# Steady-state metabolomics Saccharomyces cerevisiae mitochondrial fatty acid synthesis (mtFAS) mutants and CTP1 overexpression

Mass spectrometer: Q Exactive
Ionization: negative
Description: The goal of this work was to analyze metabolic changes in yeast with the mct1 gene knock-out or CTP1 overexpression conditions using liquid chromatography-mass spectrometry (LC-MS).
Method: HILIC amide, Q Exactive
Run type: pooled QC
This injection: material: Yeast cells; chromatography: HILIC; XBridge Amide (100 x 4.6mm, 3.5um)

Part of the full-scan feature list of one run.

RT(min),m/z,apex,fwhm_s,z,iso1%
2.08,197.066,1.0e6,5,-,-
2.08,102.010,2.3e6,6,-,-
2.08,198.042,2.0e6,4,-,-
2.08,224.058,1.5e6,6,-,-
2.08,167.037,1.3e6,7,-,-
2.08,168.032,1.2e6,6,-,-
2.08,148.016,1.1e6,16,-,-
2.08,185.950,1.0e6,5,-,-
2.08,184.027,1.0e6,6,-,-
2.08,215.105,2.5e6,1,-,-
2.08,187.099,2.1e6,9,-,-
2.08,238.109,1.9e6,8,-,-
2.08,296.126,1.8e6,1,-,-
2.08,319.142,1.6e6,5,-,-
2.08,231.100,1.5e6,3,-,-
2.08,431.258,1.3e6,2,-,-
2.08,257.212,1.0e6,4,-,-
2.09,644.438,1.0e6,4,-,-
2.09,483.273,1.3e6,3,-,-
2.09,481.257,1.0e6,4,-,-
2.09,261.089,9.9e5,4,-,-
2.10,172.040,1.1e6,8,-,-
2.10,174.056,6.3e6,3,-,-
2.10,313.238,3.9e6,3,-,-
2.10,243.196,2.7e6,3,-,-
2.10,433.307,2.3e6,2,-,-
2.10,143.108,1.8e6,3,-,-
2.10,211.098,1.6e6,4,-,-
2.10,582.270,1.5e6,2,-,-
2.10,137.084,1.2e6,4,-,-
2.11,82.041,5.1e6,3,-,-
2.11,643.435,2.9e6,3,-,-
2.11,235.088,1.7e6,2,-,-
2.11,459.312,1.6e6,3,-,-
2.11,742.539,1.5e6,2,-,-
2.11,295.119,1.3e6,1,-,-
2.12,457.332,3.2e6,4,1,30
2.12,121.030,1.8e6,3,-,-
2.12,339.181,1.3e6,2,-,-
2.12,179.094,1.1e6,2,-,-
2.12,285.207,1.9e6,4,-,-
2.12,361.106,1.7e6,4,-,-
2.12,353.161,1.4e6,4,-,-
2.12,465.145,1.2e6,3,-,-
2.12,443.317,9.6e5,4,-,-
2.13,275.069,4.9e6,3,-,-
2.13,805.488,4.0e6,4,1,50
2.13,836.538,3.7e6,5,-,-
2.13,751.441,2.3e6,4,1,44
2.13,91.034,2.0e6,9,-,-
2.13,443.171,1.4e6,4,-,-
2.13,302.985,1.1e6,3,-,-
2.13,723.409,4.0e6,4,-,-
2.13,697.394,2.2e6,4,1,37
2.13,779.472,2.2e6,4,-,-
2.13,355.176,1.9e6,4,-,-
2.13,632.430,1.5e6,4,-,-
2.14,167.062,1.7e6,3,-,-
2.14,225.008,1.1e6,4,-,-
2.15,833.519,1.7e6,4,-,-
2.15,689.452,1.2e6,2,-,-
2.15,506.325,7.1e6,4,1,25
2.15,753.456,5.4e6,4,1,44
2.15,496.269,5.3e6,3,1,26
2.15,730.467,3.1e6,4,1,41
2.15,732.482,2.1e6,4,1,42
2.15,724.413,2.0e6,4,-,-
2.15,599.321,1.4e6,4,-,-
2.15,780.475,1.1e6,4,-,-
2.16,835.535,7.1e6,5,-,-
2.16,686.477,6.3e6,5,1,45
2.16,771.530,5.7e6,4,1,43
2.16,566.346,5.6e6,3,1,33
2.16,714.508,5.4e6,6,1,49
2.16,788.545,4.1e6,4,1,51
2.16,452.280,3.7e6,4,1,21
2.16,178.844,3.5e6,1,-,-
2.16,758.498,3.1e6,4,1,47
2.16,464.278,2.8e6,3,-,-
2.16,537.331,2.8e6,3,-,-
2.16,554.347,2.5e6,3,1,39
2.16,774.529,2.4e6,4,1,67
2.16,435.252,2.1e6,4,-,-
2.16,799.561,1.6e6,5,1,53
2.16,492.309,1.5e6,4,-,-
2.16,612.315,1.5e6,5,-,-
2.16,809.510,1.5e6,4,-,-
2.16,760.512,1.4e6,5,-,-
2.16,816.576,1.2e6,4,1,57
2.16,604.399,1.0e6,4,-,-
2.18,82.030,4.3e6,2,-,-
2.18,178.062,2.7e6,15,-,-
2.18,98.025,2.7e6,10,-,-
2.18,96.964,9.4e5,5,-,-
2.19,253.217,3.8e6,4,-,-
2.19,101.000,1.2e6,3,-,-
2.19,591.280,1.0e6,3,-,-
2.19,480.311,1.1e6,5,-,-
2.19,164.065,3.8e6,11,-,-
2.19,554.310,3.3e6,2,1,32
